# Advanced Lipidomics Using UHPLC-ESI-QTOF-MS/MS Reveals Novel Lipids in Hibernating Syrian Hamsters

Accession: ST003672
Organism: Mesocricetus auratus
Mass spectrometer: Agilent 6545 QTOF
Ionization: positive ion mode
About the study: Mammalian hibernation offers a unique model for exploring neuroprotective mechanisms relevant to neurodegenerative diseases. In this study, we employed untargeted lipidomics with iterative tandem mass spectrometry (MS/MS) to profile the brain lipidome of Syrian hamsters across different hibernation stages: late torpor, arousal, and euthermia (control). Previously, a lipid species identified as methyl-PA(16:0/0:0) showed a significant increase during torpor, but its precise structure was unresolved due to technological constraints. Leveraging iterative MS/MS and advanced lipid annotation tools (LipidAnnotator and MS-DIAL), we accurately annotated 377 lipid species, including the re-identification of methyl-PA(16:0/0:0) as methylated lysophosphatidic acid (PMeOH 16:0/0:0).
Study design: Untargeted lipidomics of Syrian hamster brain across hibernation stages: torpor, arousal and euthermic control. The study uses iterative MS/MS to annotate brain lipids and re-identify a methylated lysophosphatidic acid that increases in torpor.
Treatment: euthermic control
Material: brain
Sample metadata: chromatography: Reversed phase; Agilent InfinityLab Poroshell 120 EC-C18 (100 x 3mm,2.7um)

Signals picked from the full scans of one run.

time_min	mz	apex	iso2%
8.65	103.131	2.1e3	-
8.65	909.543	1.2e3	-
8.65	164.925	8.6e2	-
8.65	566.428	6.5e2	-
8.65	446.373	5.6e2	-
8.67	887.562	1.6e3	-
8.67	882.522	1.4e3	-
8.67	754.538	6.8e2	-
8.67	477.310	5.7e2	-
8.68	772.585	4.4e3	-
8.68	198.993	1.0e3	-
8.68	812.661	9.9e2	-
8.68	704.523	8.1e2	-
8.68	865.579	6.2e2	-
8.70	904.502	1.2e3	-
8.70	178.127	7.9e2	-
8.70	794.650	7.7e2	-
8.70	241.040	7.2e2	-
8.70	462.290	6.8e2	-
8.70	238.144	5.4e2	-
8.72	883.525	7.9e2	-
8.72	152.144	6.2e2	-
8.72	389.397	5.8e2	-
8.73	718.574	4.8e3	14
8.73	860.540	2.6e3	28
8.73	674.511	1.6e3	-
8.73	228.195	6.1e2	-
8.73	458.325	5.7e2	-
8.75	1006.454	1.5e3	24
8.75	854.638	1.0e3	-
8.75	903.486	8.3e2	-
8.75	144.102	6.1e2	-
8.75	1088.457	5.8e2	-
8.75	190.126	5.3e2	-
8.77	900.509	2.3e3	18
8.77	758.650	1.6e3	-
8.77	860.496	1.3e3	-
8.77	428.377	6.8e2	-
8.77	780.632	6.5e2	-
8.78	818.604	1.3e3	26
8.78	926.503	8.4e2	-
8.78	804.553	5.8e2	-
8.78	916.498	5.6e2	-
8.78	824.527	5.3e2	-
8.80	848.583	2.5e3	18
8.80	742.538	2.4e3	-
8.80	782.556	1.9e3	-
8.80	564.535	9.3e2	-
8.80	892.653	7.8e2	-
8.80	410.324	7.5e2	-
8.80	864.572	7.2e2	-
8.80	273.185	7.2e2	-
8.80	813.620	6.1e2	-
8.82	824.590	1.2e3	-
8.82	741.598	1.2e3	-
8.82	582.545	1.0e3	-
8.82	842.570	9.9e2	-
8.82	444.308	6.7e2	-
8.82	101.060	5.5e2	-
8.83	788.526	3.6e3	-
8.83	784.664	9.0e2	-
8.85	449.338	2.4e3	-
8.85	810.503	2.3e3	26
8.85	445.381	9.3e2	-
8.85	586.503	7.4e2	-
8.85	337.146	6.2e2	-
8.85	603.510	5.7e2	-
8.87	794.507	1.4e3	-
8.87	132.102	6.5e2	-
8.87	479.403	6.0e2	-
8.87	627.530	5.9e2	-
8.87	240.153	5.8e2	-
8.88	772.525	3.2e3	-
8.88	143.125	9.0e2	-
8.88	154.142	6.6e2	-
8.88	645.497	5.3e2	-
8.90	792.591	3.4e3	18
8.90	450.341	8.5e2	-
8.90	525.498	8.1e2	-
8.90	300.289	5.4e2	-
8.93	563.467	1.3e3	-
8.93	638.608	9.5e2	-
8.93	309.227	9.2e2	-
8.93	822.600	8.0e2	-
8.93	523.519	5.9e2	-
8.95	956.438	1.4e3	-
8.97	621.520	4.6e3	10
8.97	585.445	1.2e3	-
8.97	866.482	6.1e2	-
8.97	877.495	5.6e2	-
8.97	130.086	5.3e2	-
8.98	1072.306	3.8e3	107
8.98	850.494	2.4e3	23
8.98	730.538	1.3e3	-
8.98	169.133	6.3e2	-
8.98	853.470	6.1e2	-
8.98	843.573	5.3e2	-
9.00	754.538	4.6e3	-
9.00	502.293	7.6e2	-
9.00	576.475	7.1e2	-
9.02	980.312	2.4e3	62
9.02	979.310	2.4e3	-
9.02	938.285	2.3e3	70
9.02	396.309	7.6e2	-
9.02	433.284	5.7e2	-
9.03	810.701	8.0e2	-
9.03	744.492	7.3e2	-
9.03	586.454	7.3e2	-
9.03	252.123	5.4e2	-
9.05	639.614	1.7e3	-
9.05	742.575	9.6e2	-
9.05	430.293	6.8e2	-
9.05	345.232	6.6e2	-
9.05	465.332	5.9e2	-
9.07	861.584	2.9e3	-
9.07	826.643	2.6e3	-
9.07	941.535	1.6e3	33
9.07	605.548	1.3e3	-
9.07	933.587	1.1e3	-
9.07	847.562	9.6e2	-
9.07	830.638	9.0e2	-
9.07	399.356	8.7e2	-
9.07	400.344	7.1e2	-
9.07	997.874	6.1e2	-
9.07	1049.529	6.1e2	-
9.08	795.576	2.6e3	-
9.08	775.566	2.6e3	-
9.08	811.545	1.4e3	-
9.08	917.592	1.2e3	-
9.08	226.134	9.7e2	-
9.08	850.607	8.4e2	-
9.08	873.544	7.6e2	-
9.08	858.573	7.4e2	-
9.08	860.588	6.6e2	-
9.08	1026.508	6.5e2	-
9.08	449.395	5.7e2	-
9.08	489.395	5.3e2	-
9.10	842.637	5.0e3	14
9.10	806.566	1.4e3	-
9.10	1462.203	1.3e3	51
9.10	1484.182	1.1e3	-
9.10	1458.086	8.0e2	-
9.10	890.549	7.7e2	-
9.10	851.554	7.1e2	-
9.10	899.543	6.7e2	-
9.12	776.062	7.0e2	-
9.13	849.045	1.5e3	-
9.13	945.504	1.2e3	-
9.13	133.086	5.9e2	-
9.15	1487.146	5.1e3	40
9.15	880.523	1.1e3	-
9.15	1481.139	9.8e2	46
9.15	1121.854	9.4e2	-
9.15	184.073	9.3e2	-
9.15	778.047	8.7e2	-
9.15	878.543	7.8e2	-
9.15	891.531	6.1e2	-
9.15	879.532	5.3e2	-
9.17	814.513	3.6e3	-
9.17	1123.336	1.8e3	-
9.17	920.556	1.8e3	-
9.17	746.063	1.5e3	-
9.17	815.555	1.1e3	-
9.17	848.555	6.1e2	-
9.18	600.324	2.8e3	-
9.18	796.539	2.6e3	-
9.18	902.510	2.5e3	-
9.18	851.647	1.7e3	-
9.18	816.512	1.6e3	-
9.18	936.551	1.5e3	-
9.18	1544.160	1.3e3	71
9.18	892.520	1.1e3	-
9.18	854.533	9.9e2	-
9.18	1142.313	8.0e2	-
9.18	857.505	7.3e2	-
9.18	1236.292	6.2e2	-
9.18	1503.117	5.8e2	-
9.18	1052.495	5.4e2	-
9.20	1506.085	2.6e3	63
9.20	1528.068	2.6e3	51
9.20	944.499	2.1e3	-
9.20	850.528	1.9e3	-
9.20	808.650	1.8e3	-
9.20	852.655	1.6e3	-
9.20	958.518	5.9e2	-
9.20	1235.306	5.3e2	-
9.22	815.516	1.6e3	-
9.22	788.498	9.1e2	-
9.22	923.531	8.0e2	-
9.22	581.561	6.3e2	-
9.22	869.509	6.2e2	-
9.22	764.545	5.6e2	-
9.23	876.509	2.9e3	-
9.23	863.554	2.4e3	-
9.23	1500.078	1.3e3	63
9.23	689.557	7.5e2	-
9.23	1526.151	7.1e2	83
9.23	1161.797	6.4e2	-
9.23	409.372	5.8e2	-
9.23	798.601	5.7e2	-
